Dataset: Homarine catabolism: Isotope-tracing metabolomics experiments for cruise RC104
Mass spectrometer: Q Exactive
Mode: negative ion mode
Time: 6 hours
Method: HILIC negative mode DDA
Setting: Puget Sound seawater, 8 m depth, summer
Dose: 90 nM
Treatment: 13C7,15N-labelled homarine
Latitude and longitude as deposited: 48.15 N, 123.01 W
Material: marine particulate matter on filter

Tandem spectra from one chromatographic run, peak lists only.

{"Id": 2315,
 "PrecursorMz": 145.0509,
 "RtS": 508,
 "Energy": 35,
 "data": {"65.0133": 7,"73.0578": 4,"77.0132": 6,"94.9795": 9,"118.0398": 100,"145.0511": 40}}

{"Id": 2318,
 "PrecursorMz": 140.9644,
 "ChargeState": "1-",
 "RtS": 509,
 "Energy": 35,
 "data": {"63.9612": 4,"74.9925": 100}}

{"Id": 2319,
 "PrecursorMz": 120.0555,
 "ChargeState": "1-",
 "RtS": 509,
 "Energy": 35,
 "data": {"61.9871": 11,"62.9058": 1,"65.0133": 4,"79.0290": 4,"80.0632": 1,"80.9696": 1,"96.0608": 1,"97.0521": 1,"105.0320": 1,"120.0555": 100}}

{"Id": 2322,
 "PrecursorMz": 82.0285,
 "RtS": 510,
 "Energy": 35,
 "data": {"64.0181": 6,"65.0133": 2,"65.9972": 10,"66.0086": 7,"72.1006": 1,"82.0286": 100}}

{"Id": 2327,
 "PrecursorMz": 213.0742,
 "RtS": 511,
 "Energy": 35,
 "data": {"63.9612": 10,"64.9690": 21,"65.9684": 2,"66.9648": 1,"92.0493": 3,"93.0527": 3,"136.0427": 3,"137.0462": 2,"141.0005": 3,"142.0041": 5,"146.0966": 1,"147.0998": 7,"148.1122": 1,"149.1155": 12,"156.0116": 2,"157.0152": 2,"213.0780": 100}}

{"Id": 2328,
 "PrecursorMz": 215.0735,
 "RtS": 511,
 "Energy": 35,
 "data": {"65.9570": 12,"66.9648": 24,"74.9926": 2,"92.0493": 2,"93.0527": 4,"93.9758": 1,"94.0366": 1,"132.9831": 4,"138.0386": 2,"139.0421": 1,"142.9965": 4,"143.9998": 5,"144.0079": 5,"147.0999": 9,"148.9609": 8,"149.1155": 13,"158.0074": 2,"159.0106": 2,"171.0191": 1,"172.0030": 1,"174.0771": 1,"174.9404": 2,"188.9536": 1,"192.9510": 1,"192.9714": 1,"196.9240": 1,"215.0736": 100}}

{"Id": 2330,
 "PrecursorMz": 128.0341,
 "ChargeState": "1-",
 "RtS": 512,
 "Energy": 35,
 "data": {"56.9153": 1,"76.9201": 1,"79.9560": 2,"82.0286": 2,"84.0441": 1,"85.9389": 1,"108.0157": 1,"128.0342": 100}}

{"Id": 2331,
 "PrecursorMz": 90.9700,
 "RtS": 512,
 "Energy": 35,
 "data": {"50.0024": 25,"59.9661": 4,"64.0180": 6,"65.0133": 2,"74.9895": 22,"75.9610": 3,"76.9689": 1,"90.9701": 100}}

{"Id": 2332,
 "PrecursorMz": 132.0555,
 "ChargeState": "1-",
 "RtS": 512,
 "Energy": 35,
 "data": {"64.0181": 7,"65.0133": 14,"67.0289": 68,"74.9926": 5,"77.0134": 4,"79.0147": 3,"81.0445": 21,"91.0289": 100,"93.0002": 4,"103.8648": 2,"104.9275": 2,"105.0446": 30,"106.0397": 4,"132.0557": 94}}

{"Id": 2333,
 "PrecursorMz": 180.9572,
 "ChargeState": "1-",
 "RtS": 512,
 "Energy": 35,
 "data": {"74.9925": 100,"80.9155": 4,"140.9645": 44,"158.9752": 14,"180.9574": 4}}

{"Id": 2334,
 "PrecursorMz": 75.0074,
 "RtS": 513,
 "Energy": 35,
 "data": {"59.9661": 100}}

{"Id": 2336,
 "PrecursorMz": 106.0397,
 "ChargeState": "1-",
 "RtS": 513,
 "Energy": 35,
 "data": {"51.0809": 1,"54.0187": 1,"57.0204": 1,"59.9953": 3,"64.0180": 10,"65.0133": 14,"103.9188": 1,"106.0398": 100}}

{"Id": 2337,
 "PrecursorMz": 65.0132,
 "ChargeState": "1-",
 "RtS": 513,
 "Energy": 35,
 "data": {"64.0054": 2,"64.9691": 1,"64.9786": 1,"65.0133": 100}}

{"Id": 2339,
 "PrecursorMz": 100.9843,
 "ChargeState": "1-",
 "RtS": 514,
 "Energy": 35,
 "data": {"56.9946": 19,"58.0287": 10,"60.9918": 7,"74.9926": 100,"84.9500": 6}}

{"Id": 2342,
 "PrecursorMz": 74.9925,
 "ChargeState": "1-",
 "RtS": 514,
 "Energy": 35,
 "data": {"59.9661": 1,"74.9926": 100}}

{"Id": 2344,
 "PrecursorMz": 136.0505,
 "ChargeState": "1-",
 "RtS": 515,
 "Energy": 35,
 "data": {"65.0133": 23,"67.0289": 28,"77.9643": 22,"78.8885": 18,"78.9682": 24,"93.0445": 60,"96.0318": 28,"106.0399": 34,"109.0394": 43,"109.9407": 27,"118.0399": 38,"136.0505": 100}}

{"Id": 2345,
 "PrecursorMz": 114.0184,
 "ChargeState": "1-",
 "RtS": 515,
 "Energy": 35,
 "data": {"56.0110": 27,"61.0350": 27,"72.0079": 100,"75.0515": 26,"79.1045": 34,"104.9017": 31,"114.0185": 70}}

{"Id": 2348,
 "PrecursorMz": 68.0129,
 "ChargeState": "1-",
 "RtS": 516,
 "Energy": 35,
 "data": {"50.0024": 43,"65.9973": 3,"68.0129": 100}}

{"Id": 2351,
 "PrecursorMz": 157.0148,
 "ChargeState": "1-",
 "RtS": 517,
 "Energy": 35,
 "data": {"65.0133": 14,"74.9925": 41,"75.9935": 2,"78.9720": 6,"79.9799": 7,"89.0134": 4,"90.9701": 76,"91.0289": 4,"92.0494": 17,"93.0527": 70,"113.0599": 2,"115.0289": 11,"116.0244": 2,"130.0399": 38,"133.9839": 14,"134.9810": 3,"157.0152": 100}}

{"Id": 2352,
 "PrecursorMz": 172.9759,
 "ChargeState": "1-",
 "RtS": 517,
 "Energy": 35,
 "data": {"65.0132": 5,"67.0289": 3,"74.9926": 46,"76.9686": 3,"81.0445": 2,"90.9701": 9,"91.0289": 5,"119.0239": 3,"130.0399": 2,"132.0557": 11,"132.9832": 100,"133.9838": 3,"146.0349": 5,"146.0715": 3,"154.9464": 99,"155.9462": 3,"172.9760": 89}}

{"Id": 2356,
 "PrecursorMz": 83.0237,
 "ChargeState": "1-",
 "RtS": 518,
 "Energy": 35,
 "data": {"56.0004": 1,"65.0133": 1,"66.9580": 4,"83.0238": 100}}

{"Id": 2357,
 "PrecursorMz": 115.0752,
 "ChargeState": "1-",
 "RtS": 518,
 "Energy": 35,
 "data": {"58.0287": 6,"59.0127": 7,"71.0125": 11,"71.0491": 13,"73.0395": 24,"74.9926": 35,"115.0753": 100}}

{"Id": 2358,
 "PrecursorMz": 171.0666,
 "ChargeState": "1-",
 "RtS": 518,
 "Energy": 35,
 "data": {"59.0126": 4,"65.0133": 37,"80.9155": 6,"89.0133": 21,"96.9589": 53,"105.0446": 23,"106.0398": 6,"127.0752": 11,"127.8427": 3,"129.0446": 9,"130.0399": 15,"144.0557": 46,"171.0668": 100}}

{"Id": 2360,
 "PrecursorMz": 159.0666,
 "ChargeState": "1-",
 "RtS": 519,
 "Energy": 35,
 "data": {"61.9871": 20,"65.0133": 32,"66.0084": 3,"67.0290": 4,"74.9926": 38,"76.9901": 17,"78.9176": 100,"79.9561": 4,"85.0282": 37,"87.0553": 2,"89.0131": 3,"90.0084": 4,"90.9704": 3,"91.0288": 6,"93.0526": 7,"94.0734": 2,"97.0282": 11,"97.0645": 3,"101.0231": 7,"106.0398": 28,"113.0960": 3,"115.0388": 13,"115.0753": 20,"118.0399": 17,"118.9409": 5,"119.0477": 7,"129.0183": 21,"132.0188": 3,"132.0556": 24,"132.9832": 11,"135.9815": 6,"141.0185": 15,"141.0547": 2,"144.0435": 3,"151.0379": 3,"159.0665": 42}}

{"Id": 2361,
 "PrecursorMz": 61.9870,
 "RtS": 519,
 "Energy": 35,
 "data": {"61.9871": 100,"61.9951": 17}}

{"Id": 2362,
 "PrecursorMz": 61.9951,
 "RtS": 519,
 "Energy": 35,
 "data": {"61.9871": 100,"61.9951": 16}}

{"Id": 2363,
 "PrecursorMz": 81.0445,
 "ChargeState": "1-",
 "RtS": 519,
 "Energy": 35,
 "data": {"64.0181": 6,"65.0133": 19,"81.0446": 100}}

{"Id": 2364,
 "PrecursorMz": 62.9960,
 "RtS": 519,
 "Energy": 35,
 "data": {"60.9919": 1,"62.9961": 100}}

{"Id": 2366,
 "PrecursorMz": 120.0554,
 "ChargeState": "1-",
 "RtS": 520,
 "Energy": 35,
 "data": {"61.9871": 8,"65.0133": 3,"65.9972": 1,"79.0289": 4,"93.0332": 1,"93.0446": 1,"97.9234": 1,"120.0556": 100}}

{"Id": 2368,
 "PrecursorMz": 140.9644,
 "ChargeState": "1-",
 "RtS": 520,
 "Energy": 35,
 "data": {"63.9612": 5,"74.9926": 100,"75.9933": 2}}

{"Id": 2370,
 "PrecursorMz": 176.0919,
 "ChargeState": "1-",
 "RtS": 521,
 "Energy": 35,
 "data": {"61.9872": 4,"63.0403": 3,"65.0132": 6,"66.0336": 4,"75.9932": 5,"78.9176": 58,"80.0394": 4,"81.0445": 7,"82.0650": 100,"88.0391": 12,"98.0600": 6,"114.0548": 7,"126.0547": 20,"129.0681": 4,"134.0350": 10,"134.0713": 10,"135.9816": 13,"136.9389": 13,"144.0654": 11,"149.9620": 7,"153.9658": 13,"176.0920": 77}}

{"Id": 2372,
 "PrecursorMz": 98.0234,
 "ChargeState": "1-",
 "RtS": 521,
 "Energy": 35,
 "data": {"63.9975": 4,"67.8916": 4,"76.1014": 4,"80.0243": 4,"98.0235": 100}}

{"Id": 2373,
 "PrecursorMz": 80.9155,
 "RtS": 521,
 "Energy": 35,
 "data": {"65.0133": 1,"80.9156": 100}}

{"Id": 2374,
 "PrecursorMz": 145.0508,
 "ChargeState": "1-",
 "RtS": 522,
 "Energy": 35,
 "data": {"64.0181": 6,"77.0132": 10,"78.8821": 5,"101.0596": 6,"118.0400": 100,"139.8232": 5,"145.0512": 40}}

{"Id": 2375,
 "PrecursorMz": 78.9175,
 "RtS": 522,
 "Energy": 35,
 "data": {"78.9176": 100,"78.9656": 1}}

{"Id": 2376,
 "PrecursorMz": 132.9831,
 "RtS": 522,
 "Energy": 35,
 "data": {"59.9218": 1,"65.0132": 5,"66.0085": 2,"67.0289": 2,"68.0321": 1,"70.9787": 1,"74.9896": 2,"74.9925": 9,"82.0398": 2,"91.0289": 4,"92.0242": 1,"92.0323": 2,"93.0001": 11,"106.0397": 5,"114.8792": 1,"132.9833": 100}}

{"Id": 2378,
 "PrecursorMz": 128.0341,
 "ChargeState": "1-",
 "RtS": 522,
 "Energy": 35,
 "data": {"72.8778": 1,"72.9246": 1,"79.9560": 2,"82.0286": 3,"128.0342": 100}}

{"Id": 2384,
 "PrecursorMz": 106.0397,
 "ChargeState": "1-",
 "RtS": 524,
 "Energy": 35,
 "data": {"59.9953": 2,"64.0180": 11,"65.0133": 14,"79.0289": 1,"106.0398": 100}}

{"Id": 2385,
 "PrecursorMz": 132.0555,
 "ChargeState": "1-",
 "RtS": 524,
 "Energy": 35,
 "data": {"50.0024": 2,"64.0180": 6,"65.0133": 15,"66.0085": 2,"66.0336": 2,"67.0289": 68,"74.9925": 6,"77.0133": 4,"81.0446": 22,"91.0289": 100,"92.9999": 4,"105.0446": 34,"132.0556": 78}}

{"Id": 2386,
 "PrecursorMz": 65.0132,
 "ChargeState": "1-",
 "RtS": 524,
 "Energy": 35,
 "data": {"62.9629": 1,"65.0133": 100}}
